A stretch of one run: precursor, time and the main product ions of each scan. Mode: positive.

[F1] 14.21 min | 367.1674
123.0807 (4), 149.1248 (4), 151.1494 (4), 191.2387 (6), 193.1082 (3), 195.1745 (2), 209.2080 (6), 224.1628 (3), 229.1825 (2), 230.9927 (2), 239.2200 (9), 240.1420 (2), 247.1259 (4), 249.2280 (6), 261.3290 (3), 266.2177 (3), 277.2896 (3), 279.2733 (7), 281.1521 (4), 283.1925 (2), 291.3025 (6), 307.2829 (15), 307.8938 (2), 309.1843 (59), 310.2850 (4), 311.2781 (4), 321.3254 (10), 325.2263 (5), 326.9214 (3), 331.3686 (26), 335.2538 (3), 337.2693 (2), 339.3623 (4), 340.2073 (14), 349.3695 (100), 350.3828 (6)

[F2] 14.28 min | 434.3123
123.0369 (8), 127.0055 (6), 131.9902 (7), 187.1353 (9), 188.0355 (11), 216.1922 (10), 267.2485 (6), 269.2500 (6), 284.0751 (5), 313.1604 (9), 319.2885 (10), 322.9567 (23), 324.9174 (20), 334.2149 (14), 347.3110 (9), 349.0660 (8), 355.1772 (11), 356.3517 (8), 359.1567 (7), 362.4280 (6), 371.3376 (9), 373.1299 (12), 374.2867 (42), 375.3117 (25), 376.3596 (15), 378.3319 (16), 388.3501 (21), 389.4056 (14), 392.4049 (8), 398.4333 (12), 399.3289 (18), 402.3776 (14), 406.2527 (7), 416.3704 (100), 417.2728 (62), 425.7217 (55)

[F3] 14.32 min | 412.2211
257.0901 (4), 313.1525 (21), 328.1632 (2), 355.1506 (100), 356.1581 (79), 369.2151 (4), 412.2206 (72)

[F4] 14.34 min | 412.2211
313.2573 (7), 355.1741 (31), 356.1702 (100), 357.2232 (5), 367.3932 (2), 369.3181 (13), 394.2623 (4), 395.3577 (6)

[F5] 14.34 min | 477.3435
102.1277 (100), 113.0563 (4), 128.9534 (21), 190.8872 (6), 357.1488 (8), 363.2742 (6), 364.2570 (10), 432.3271 (6), 465.1760 (5), 477.3470 (15)

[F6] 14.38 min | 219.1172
90.9823 (100), 95.0280 (6), 115.1230 (4), 119.0068 (2), 123.0857 (13), 125.1679 (5), 135.0427 (17), 140.9430 (64), 145.0587 (15), 149.0718 (55), 159.0955 (52), 163.1248 (33), 177.0834 (20), 178.0318 (14), 183.1545 (6), 191.1461 (25), 201.1602 (30), 202.0940 (4), 204.1687 (7)

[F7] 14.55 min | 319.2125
137.1231 (17), 149.0714 (3), 151.1868 (5), 161.1265 (2), 165.0691 (4), 179.1204 (10), 197.1368 (48), 207.0454 (27), 261.2589 (6), 263.0999 (100), 273.2794 (2), 277.2309 (2), 291.3195 (2), 301.2907 (25), 302.2835 (2)

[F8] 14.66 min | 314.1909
91.0541 (24), 91.9647 (7), 92.0574 (10), 97.9480 (5), 105.0334 (52), 106.0369 (26), 128.9538 (11), 139.1703 (7), 149.0608 (17), 150.0628 (11), 193.0998 (9), 202.9218 (19), 209.0958 (12), 210.1006 (17), 228.9008 (12), 255.8898 (85), 257.2067 (7), 296.2950 (100), 298.0497 (12)

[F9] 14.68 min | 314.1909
106.0330 (2), 165.1559 (6), 183.2051 (3), 185.1102 (3), 219.1862 (20), 223.2797 (2), 269.2764 (2), 296.3072 (58), 297.2051 (100), 298.2592 (3)

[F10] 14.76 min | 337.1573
119.1578 (5), 125.0597 (5), 137.1363 (6), 149.0854 (2), 151.1757 (5), 165.1304 (7), 167.0252 (2), 179.1781 (2), 187.1391 (3), 191.2047 (5), 193.1578 (10), 195.2473 (6), 207.1389 (3), 223.2274 (6), 249.2266 (5), 259.1809 (3), 277.2510 (11), 278.2490 (2), 281.2294 (24), 291.2516 (5), 292.2689 (6), 295.1456 (7), 301.3016 (5), 319.2855 (100)

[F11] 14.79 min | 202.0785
142.1593 (7), 202.0781 (100)

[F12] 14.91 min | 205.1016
63.0182 (6), 75.0625 (5), 80.9922 (4), 135.1552 (75), 145.0870 (11), 147.0331 (63), 149.1330 (75), 162.1027 (20), 163.1407 (100), 164.0883 (21), 169.1904 (30), 177.1682 (15), 178.1245 (5), 187.1900 (43), 200.1586 (19)

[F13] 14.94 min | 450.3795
144.9992 (15), 217.0151 (6), 289.1878 (20), 361.2183 (7), 431.7961 (3), 433.3203 (100), 433.9577 (2)

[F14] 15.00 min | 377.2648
119.0853 (4), 125.9976 (4), 139.1487 (7), 149.0602 (4), 159.0683 (6), 178.0854 (3), 189.2044 (13), 195.2168 (9), 199.2403 (5), 200.1759 (4), 205.1783 (7), 219.2602 (7), 225.2183 (3), 227.2845 (12), 231.2802 (4), 235.2565 (5), 237.2158 (7), 251.1905 (3), 280.2356 (4), 292.1006 (3), 293.2253 (13), 301.1020 (3), 302.3560 (8), 303.2920 (5), 305.2326 (3), 317.2589 (17), 319.2247 (12), 321.3407 (10), 327.3350 (4), 337.0074 (4), 341.3612 (11), 342.2877 (5), 345.1418 (6), 349.3068 (6), 359.3929 (100), 360.4407 (8)

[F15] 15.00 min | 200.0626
199.0541 (3), 199.1108 (1), 199.1483 (1), 199.1782 (1), 200.0623 (100), 200.1013 (2), 200.1254 (1), 200.1349 (1), 200.1623 (2), 200.2013 (22), 200.2374 (13)

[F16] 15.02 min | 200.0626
100.1075 (20), 142.1843 (25), 159.0931 (33), 164.1719 (11), 172.1915 (23), 182.1578 (100), 183.2337 (42)

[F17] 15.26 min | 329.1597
98.0502 (6), 98.9841 (82), 128.9539 (6), 149.0601 (7), 174.9926 (12), 179.0241 (4), 183.0632 (6), 187.1122 (30), 187.1349 (4), 209.0968 (27), 226.8858 (21), 230.9822 (5), 245.1162 (10), 268.2636 (100), 269.1896 (10), 314.8179 (4)

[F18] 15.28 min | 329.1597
156.9792 (8), 164.9786 (3), 175.0125 (2), 185.2004 (4), 187.1414 (6), 201.1752 (3), 209.1284 (12), 213.0207 (24), 217.1230 (22), 245.1229 (5), 250.9734 (9), 253.0220 (35), 255.1806 (3), 259.1925 (12), 268.2766 (36), 269.1132 (39), 270.3243 (4), 271.2498 (2), 273.0131 (100), 283.3274 (3), 287.2264 (3), 301.2835 (4), 311.3461 (14), 312.3110 (6)

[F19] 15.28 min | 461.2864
128.9537 (16), 132.0132 (10), 140.1439 (64), 163.1417 (10), 171.2005 (10), 183.1666 (8), 183.1764 (9), 209.1513 (9), 267.9074 (10), 321.2762 (31), 322.2769 (13), 347.0876 (10), 348.2869 (100), 349.2911 (24), 395.2274 (9)

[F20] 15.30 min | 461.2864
85.0597 (7), 99.1320 (5), 140.0507 (5), 205.1964 (6), 209.0921 (7), 210.2578 (6), 220.1752 (7), 290.2436 (7), 306.2786 (7), 307.3020 (8), 315.2218 (5), 317.2109 (9), 321.2739 (15), 322.1732 (21), 341.2747 (6), 345.1924 (12), 347.3747 (11), 348.3245 (100), 349.3860 (10), 368.7632 (5), 376.3194 (6), 380.3303 (6), 399.2791 (10), 400.0473 (9), 401.3383 (39), 403.2392 (18), 405.2230 (21), 416.3755 (16), 417.3224 (7), 419.4517 (11), 431.4931 (7), 432.1977 (6), 436.2809 (10), 443.2888 (63), 444.2497 (23), 452.4809 (10)

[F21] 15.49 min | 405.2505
135.0668 (2), 219.1245 (3), 291.1947 (22), 303.1819 (100), 321.1926 (10), 375.2519 (61), 405.2502 (3)

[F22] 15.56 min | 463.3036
194.9820 (3), 211.1986 (3), 228.0350 (5), 249.1830 (3), 251.0704 (2), 285.3475 (3), 319.3771 (4), 323.3110 (8), 335.3750 (3), 337.2859 (6), 350.3185 (4), 355.7775 (4), 362.8812 (7), 371.0871 (8), 376.3348 (15), 377.4126 (5), 378.3260 (5), 379.2804 (3), 383.4353 (7), 387.2403 (7), 401.6844 (6), 403.1975 (21), 405.2788 (100), 406.0772 (3), 407.4279 (5), 417.3196 (5), 418.4971 (6), 424.9902 (4), 427.0757 (6), 429.3452 (5), 440.8765 (3), 444.2903 (10), 445.3790 (62), 446.2959 (60), 454.8287 (96), 455.4790 (22)

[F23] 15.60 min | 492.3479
251.2445 (2), 363.3339 (2), 380.3709 (3), 405.3367 (73), 411.6530 (3), 419.3976 (7), 429.3761 (2), 432.4927 (2), 447.4524 (4), 473.7712 (2), 474.4329 (20), 475.3607 (100), 484.0758 (24)

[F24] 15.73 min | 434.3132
105.0357 (17), 106.0075 (9), 193.0780 (9), 194.0904 (6), 206.2342 (4), 207.1276 (3), 209.0163 (4), 237.2584 (5), 248.2373 (5), 289.1308 (4), 308.3064 (4), 309.2172 (6), 310.2593 (12), 320.8144 (8), 323.0264 (20), 324.9608 (4), 346.3299 (16), 352.9406 (4), 371.4066 (8), 373.2081 (6), 374.1546 (7), 376.3313 (28), 377.2462 (5), 388.3102 (7), 389.3507 (19), 390.3699 (9), 391.0618 (4), 398.4360 (7), 399.4278 (8), 402.3685 (3), 403.3778 (6), 404.2859 (4), 407.9070 (4), 416.2619 (100), 417.2514 (23), 425.6926 (5)

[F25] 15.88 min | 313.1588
91.0560 (23), 129.0362 (2), 148.9603 (4), 193.0912 (2), 217.0862 (74), 235.1749 (22), 253.2326 (6), 257.2016 (16), 271.2511 (3), 281.2919 (2), 295.1371 (100)

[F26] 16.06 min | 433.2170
98.9839 (56), 105.0334 (22), 115.0538 (5), 125.1580 (3), 135.9647 (3), 152.8373 (3), 193.1014 (100), 208.9540 (5), 210.9509 (8), 216.8292 (3), 290.2143 (3), 325.8146 (4), 351.3295 (3), 387.0432 (4)

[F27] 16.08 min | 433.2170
105.0354 (23), 209.0164 (4), 237.2783 (3), 243.2530 (2), 279.2474 (4), 281.2919 (3), 285.0876 (3), 306.9760 (6), 309.2263 (17), 311.3275 (2), 313.1595 (5), 316.8783 (3), 318.8024 (5), 321.0124 (13), 322.2412 (5), 322.9333 (18), 333.6729 (2), 340.3840 (4), 348.4213 (10), 361.3176 (2), 367.8039 (2), 373.2500 (9), 374.6918 (3), 375.4012 (4), 377.3385 (9), 387.0917 (4), 388.4795 (2), 401.7859 (3), 414.3374 (6), 415.2903 (100), 416.3808 (15), 424.9265 (12)

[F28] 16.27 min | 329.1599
98.9841 (21), 149.0602 (2), 174.9921 (5), 187.1121 (100), 209.0954 (4), 213.1290 (2), 226.8860 (4), 227.1438 (4), 268.2637 (35), 269.1905 (28)

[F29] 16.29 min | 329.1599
147.1950 (3), 170.1474 (2), 172.1914 (3), 175.0463 (9), 177.0720 (2), 181.1298 (3), 185.0992 (5), 187.0865 (100), 195.0872 (3), 197.1816 (3), 201.2019 (2), 203.1421 (4), 205.2299 (3), 206.2540 (3), 207.1638 (4), 213.1404 (13), 215.2059 (3), 217.2400 (2), 227.2744 (10), 251.1227 (13), 253.0279 (53), 255.1348 (4), 259.3155 (9), 267.1888 (6), 268.2591 (72), 269.2413 (83), 271.2121 (3), 271.9541 (2), 273.1922 (59), 283.2788 (2), 285.1394 (2), 287.3329 (4), 311.2657 (35), 312.3300 (18)

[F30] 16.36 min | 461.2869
101.9720 (36), 128.9540 (57), 140.1435 (100), 158.9299 (34), 243.7214 (38), 305.2231 (32), 327.3396 (30), 330.8198 (37), 348.2873 (53)

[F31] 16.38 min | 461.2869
123.0426 (24), 128.9278 (13), 137.0723 (16), 147.0451 (19), 221.1881 (12), 225.1918 (15), 241.1649 (31), 247.0593 (17), 255.2210 (25), 262.2467 (23), 287.2971 (31), 289.2471 (23), 295.3456 (19), 307.2829 (23), 309.2845 (17), 317.3471 (12), 321.3303 (41), 323.4026 (23), 341.3313 (18), 348.3559 (100), 349.2907 (15), 355.3163 (15), 364.3131 (16), 374.3504 (24), 377.2487 (12), 387.2513 (21), 401.3851 (16), 403.3011 (25), 405.4530 (96), 415.3586 (30), 419.3928 (24), 425.3606 (23), 433.4631 (21), 442.2468 (20), 444.4692 (93), 452.4606 (24)

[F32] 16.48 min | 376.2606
113.1346 (8), 125.0759 (4), 139.0286 (5), 153.0271 (5), 164.1340 (19), 166.9593 (3), 171.0532 (3), 198.9452 (4), 201.0369 (7), 203.1652 (14), 204.0784 (12), 231.1641 (5), 248.1854 (4), 253.2383 (10), 254.1952 (6), 256.3134 (20), 274.2871 (6), 281.3303 (16), 283.2275 (6), 291.1208 (11), 292.0769 (27), 297.3030 (8), 298.2129 (4), 302.2724 (9), 303.3691 (14), 316.1883 (9), 330.1707 (7), 331.7358 (18), 334.2269 (4), 335.2831 (4), 341.3915 (18), 344.3446 (11), 357.2906 (9), 358.4398 (100), 359.3723 (43), 360.1156 (8)

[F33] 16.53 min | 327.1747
82.0606 (3), 94.0964 (3), 99.0826 (2), 105.0772 (3), 113.0836 (4), 114.1251 (3), 137.0842 (3), 151.1401 (5), 169.0485 (96), 170.0724 (3), 175.0695 (4), 177.1018 (2), 183.2001 (6), 199.0027 (2), 205.1469 (12), 207.0832 (100), 207.8760 (5), 209.0882 (4), 214.1286 (9), 221.2083 (3), 225.1437 (11), 231.1756 (4), 249.2095 (10), 250.9975 (34), 253.0375 (4), 265.1904 (4), 267.1709 (6), 268.3287 (3), 271.1888 (4), 291.3161 (4), 299.2902 (3), 309.2264 (36), 310.3131 (4)

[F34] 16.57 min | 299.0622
95.0857 (23), 116.8989 (15), 127.9413 (18), 132.9093 (20), 177.1657 (19), 180.8161 (15), 192.1312 (16), 245.9850 (17), 268.2632 (53), 270.2797 (100), 271.2816 (57)

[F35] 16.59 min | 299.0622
99.0320 (4), 101.0123 (2), 121.0410 (4), 123.0810 (3), 137.1008 (4), 157.0751 (2), 159.1729 (2), 163.1342 (2), 165.1780 (3), 166.2004 (4), 171.2125 (2), 180.2288 (2), 183.1370 (9), 185.1357 (2), 187.1984 (5), 195.2149 (8), 198.1295 (2), 199.1452 (13), 206.1823 (3), 207.1876 (4), 211.1527 (9), 215.2312 (3), 221.2553 (4), 225.1830 (4), 228.2832 (3), 230.1818 (5), 239.1311 (19), 241.2183 (14), 245.2583 (5), 251.2361 (2), 253.2847 (8), 263.3273 (40), 264.3163 (3), 270.2985 (19), 281.2942 (100), 283.1591 (21)

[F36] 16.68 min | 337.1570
104.9367 (3), 111.0753 (3), 123.1660 (8), 125.1275 (12), 137.0243 (16), 151.1547 (3), 163.1746 (5), 167.1020 (17), 179.1257 (2), 181.2079 (6), 195.9271 (9), 199.2155 (3), 207.2266 (7), 209.2423 (6), 217.1494 (4), 223.1353 (4), 224.1873 (3), 225.1765 (4), 226.2815 (3), 230.2876 (3), 233.2459 (2), 243.2171 (7), 249.2742 (2), 253.2867 (2), 263.2507 (3), 275.2177 (4), 277.2769 (14), 279.0070 (8), 281.3194 (16), 291.3321 (7), 292.9839 (19), 295.3701 (3), 301.3749 (11), 309.3059 (12), 319.3912 (100), 320.2715 (4)

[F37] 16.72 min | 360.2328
111.0127 (7), 140.1338 (5), 143.0752 (13), 152.1930 (15), 159.0212 (11), 162.1408 (6), 207.1779 (3), 212.2004 (11), 213.2248 (7), 227.1870 (7), 232.1240 (11), 237.9319 (5), 239.2182 (21), 245.0458 (17), 249.0898 (4), 268.9370 (14), 275.0607 (10), 288.1608 (27), 297.2758 (9), 300.1252 (23), 301.3341 (13), 302.1815 (11), 304.2672 (4), 305.3640 (11), 307.3459 (7), 314.0879 (37), 315.3483 (20), 316.1459 (9), 317.1761 (16), 318.9309 (8), 321.0950 (13), 324.3443 (6), 334.0809 (6), 342.3004 (100), 343.3000 (23), 346.1148 (10)

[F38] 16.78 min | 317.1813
106.0640 (8), 107.0606 (3), 117.0046 (66), 117.9814 (100), 118.9850 (35), 121.0333 (3), 149.0906 (4), 179.1587 (2), 191.1030 (4), 194.1046 (13), 195.0276 (30), 196.0815 (3), 197.1469 (4), 201.1706 (3), 205.0683 (7), 215.1465 (5), 217.1082 (7), 229.2055 (3), 233.1187 (2), 241.1740 (3), 243.1578 (3), 247.2572 (4), 255.2911 (3), 256.2852 (4), 257.1410 (7), 259.2962 (4), 260.1662 (3), 261.1255 (5), 271.1824 (16), 272.9369 (2), 273.9635 (5), 281.1714 (3), 285.3446 (6), 289.2386 (9), 299.1912 (38), 300.2822 (4)

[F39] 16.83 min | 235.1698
68.9081 (2), 95.0619 (3), 113.0400 (9), 118.1566 (45), 119.0385 (3), 121.0905 (3), 123.1198 (4), 131.1259 (8), 133.1135 (2), 135.1174 (2), 151.1895 (27), 162.0500 (5), 165.1824 (26), 175.1921 (13), 177.1634 (7), 179.1586 (35), 188.7718 (5), 204.1784 (5), 207.2040 (6), 208.1832 (4), 217.1272 (100), 218.2065 (6)

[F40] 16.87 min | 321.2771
109.0134 (3), 123.0450 (7), 146.9732 (2), 149.0342 (7), 151.1180 (9), 153.1345 (3), 158.1141 (3), 165.1217 (5), 173.1509 (3), 180.1591 (5), 181.1860 (4), 193.1711 (6), 195.1524 (7), 205.1068 (10), 207.2408 (3), 209.0985 (59), 210.1429 (4), 219.1656 (8), 221.1732 (3), 225.1985 (3), 233.1518 (4), 237.1706 (10), 251.2321 (3), 260.8673 (5), 263.2304 (11), 265.2271 (8), 273.7173 (2), 275.1221 (2), 278.0782 (4), 279.1296 (11), 280.0283 (3), 285.2447 (9), 291.2418 (3), 293.1862 (5), 303.2219 (100), 304.1712 (7)

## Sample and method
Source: Homo sapiens
Instrument: LTQ Orbitrap Velos
Run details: material: primary lung fibroblasts; treatment: mock infection (no virus); time: 0 h; method: lipidomics LC-MS/MS, positive mode, HSS T3, LTQ Orbitrap Velos
Title: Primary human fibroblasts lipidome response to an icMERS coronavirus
